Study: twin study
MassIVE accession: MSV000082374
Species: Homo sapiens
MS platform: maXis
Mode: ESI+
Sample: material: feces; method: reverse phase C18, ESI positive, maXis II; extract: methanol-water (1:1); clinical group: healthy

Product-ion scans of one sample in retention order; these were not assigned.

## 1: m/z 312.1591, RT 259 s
312.161|100;265.255|3;228.072|7;227.070|89;199.075|18;197.061|9;170.069|6;169.065|20;164.106|3;161.062|7;142.071|5;141.069|25;138.091|3;131.047|4;115.055|4;113.078|4;112.073|11

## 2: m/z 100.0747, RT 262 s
100.074|100;98.016|5

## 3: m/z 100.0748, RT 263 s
100.075|100;98.011|7;97.026|15;92.947|4;88.025|17

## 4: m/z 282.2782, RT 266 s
282.282|100;266.273|7;252.276|7;246.154|11;169.161|9;123.115|21;110.097|10;98.105|8;97.099|9;97.057|8;93.070|7;84.090|11;81.067|12

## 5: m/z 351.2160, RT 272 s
351.219|64;341.172|13;335.187|11;334.214|17;333.207|43;315.198|50;281.173|11;278.147|12;277.142|46;266.151|15;265.141|68;260.136|13;259.138|9;247.132|8;245.121|12;240.101|8;237.143|11;221.083|9;209.080|51;207.101|11;203.067|11;199.106|9;197.078|11;171.090|8;113.061|12;99.079|100;81.068|36;79.054|10

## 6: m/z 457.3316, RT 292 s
457.334|100;437.265|4;391.265|5;375.327|5;335.721|5;330.991|4;258.058|4;256.016|4;248.007|4;245.158|6;225.157|4;221.139|5;219.171|4;201.138|5;196.018|5;195.028|4;193.165|5;189.161|6;175.147|10;165.051|4;161.129|5;135.099|5;123.114|5;122.070|4;121.098|4;109.099|14;106.075|6;81.068|5

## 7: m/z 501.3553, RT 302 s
501.357|100;499.383|10;499.339|6;494.268|2;485.331|2;481.363|3;469.319|3;462.231|2;456.266|4;453.249|3;445.267|3;440.137|2;402.353|4;388.083|3;357.233|3;283.134|3;247.199|2;240.260|3;228.129|2;226.041|2;225.135|2;225.097|2;208.001|3;198.048|2;197.765|4;135.108|4;123.115|2

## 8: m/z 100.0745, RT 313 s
100.074|100;100.039|7

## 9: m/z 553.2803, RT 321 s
553.283|100;525.288|11;524.237|6;510.253|9;509.248|17;481.249|11;465.229|19;453.282|8;452.255|6;447.214|7;436.219|6;435.218|7;422.206|7;421.208|14;408.200|8;407.220|8;406.185|8;405.209|11;394.218|7;393.208|15;379.198|19;378.187|11;377.176|8;363.152|9;349.140|6;342.160|6;324.149|6;165.096|8

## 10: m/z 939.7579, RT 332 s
919.197|5;862.343|6;804.621|5;776.415|8;665.102|5;640.498|30;639.488|72;586.794|6;454.304|6;376.240|10;375.241|19;359.240|15;358.235|11;357.227|79;345.239|29;341.229|11;340.227|30;339.219|100;331.965|8;327.286|6;322.208|5;321.204|27;313.202|6;210.097|6;203.053|5;169.076|6;141.055|5;93.067|5

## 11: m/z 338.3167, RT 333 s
338.316|95;322.280|4;310.353|4;305.291|5;300.831|6;296.293|5;295.190|5;270.042|6;269.934|3;269.303|15;268.302|100;263.213|5;254.270|5;252.273|4;203.017|5;189.011|6;164.068|6;144.081|6;84.957|8

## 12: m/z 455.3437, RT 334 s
437.337|100;424.319|45;421.350|40;415.152|45;415.052|43;403.294|52;402.206|40;373.233|45;363.282|42;282.241|45;273.077|42;263.054|50;223.066|40;204.189|40;203.172|58;201.158|40;185.138|45;174.135|55;149.091|53;146.044|38;144.091|40;135.111|38;115.038|43;109.102|43;107.082|75;103.050|48;95.082|68;89.051|43

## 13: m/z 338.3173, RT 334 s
338.313|68;283.260|6;270.307|7;269.302|24;268.299|100;261.044|5;214.083|5;201.135|7;188.070|6;175.143|7;107.084|9;100.074|8;95.085|8;86.092|10

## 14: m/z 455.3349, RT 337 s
455.332|100;438.328|5;436.243|5;435.305|9;428.705|11;394.324|5;363.287|5;355.199|10;326.143|6;323.256|7;317.209|6;308.201|6;282.155|13;279.068|6;277.107|7;273.008|8;253.851|6;209.069|6;203.108|8;191.105|11;159.118|5;150.099|8;135.114|8;131.066|5;121.102|6;107.085|7;95.084|9

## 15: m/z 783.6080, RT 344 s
487.374|6;486.364|26;485.360|100;484.353|32;483.345|5;321.277|8;321.239|4

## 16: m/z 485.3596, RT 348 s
485.363|100;483.348|12;482.348|5;448.244|6;431.361|8;429.828|4;408.147|7;398.344|6;364.693|5;360.111|4;321.278|12;320.149|3;303.202|5;297.128|5;290.789|4;274.121|5;262.208|6;258.068|3;243.049|6;217.053|6;208.142|6;203.133|7;152.984|5;140.081|4;124.079|4;121.062|5;110.110|5;95.084|4

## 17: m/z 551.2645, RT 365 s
551.262|100;524.270|7;523.278|9;509.246|9;508.247|7;485.359|7;482.256|8;477.246|11;464.220|8;463.206|18;449.197|12;448.221|6;436.234|15;435.216|26;421.202|15;419.189|14;408.222|8;407.220|17;405.171|14;393.206|15;380.191|6;379.193|8;376.167|11;369.335|6;363.159|7;349.141|8;348.143|6;233.116|7

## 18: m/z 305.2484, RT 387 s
305.250|100;303.196|11;290.044|10;288.239|20;287.954|11;287.270|9;287.232|8;269.214|21;250.187|10;244.189|12;236.108|9;221.156|21;211.075|8;207.134|11;205.155|11;177.161|22;168.106|15;165.091|15;163.092|9;161.096|12;159.116|13;137.131|9;129.084|10;117.068|9;107.086|21;105.065|14;91.054|12;81.071|19

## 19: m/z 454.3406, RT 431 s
454.338|100;451.756|5;451.410|12;426.322|10;417.363|10;368.302|8;367.227|15;335.188|8;327.973|5;305.274|13;289.307|8;212.078|9;206.058|8;189.938|9;188.042|9;183.031|12;172.003|8;163.110|8;160.023|10;159.931|11;155.006|22;154.086|10;151.072|9;145.097|10;121.059|9;119.095|10

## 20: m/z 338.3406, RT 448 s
338.344|100;279.160|13;273.257|12;250.245|6;222.192|11;218.870|13;210.125|10;198.185|10;195.078|8;179.104|9;111.082|9;111.003|10;99.115|10;97.100|9;95.083|12;81.063|6

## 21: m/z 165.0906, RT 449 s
165.090|100;138.069|5;137.097|11;135.101|3;122.075|11;120.081|6;119.084|11;109.099|9

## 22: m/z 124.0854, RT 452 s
124.085|100;84.044|6;83.059|15

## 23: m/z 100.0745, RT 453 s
100.077|100;98.006|21;97.009|53;88.005|21;82.067|10

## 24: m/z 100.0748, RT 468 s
100.074|100;88.998|14;88.003|15

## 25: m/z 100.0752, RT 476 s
100.074|100;97.009|12;88.004|16

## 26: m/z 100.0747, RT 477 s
100.074|100;98.008|19;97.010|32

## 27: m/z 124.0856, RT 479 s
124.085|100;83.064|5;81.069|8

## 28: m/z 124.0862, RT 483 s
124.085|100;107.059|10;102.954|6;91.054|7

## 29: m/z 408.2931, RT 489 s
408.293|100;406.333|1;406.286|1;406.230|1;405.322|1;403.420|1;403.313|1;393.250|1;384.252|1;383.350|1;381.154|1;337.116|1;323.301|1;316.254|1;311.145|1;277.221|1;265.147|1;221.103|1;213.037|1;209.073|1;196.125|1;191.114|1;144.092|1;134.027|1;128.035|1;127.046|1;126.036|24;123.053|1

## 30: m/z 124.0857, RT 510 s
124.087|100;83.058|8
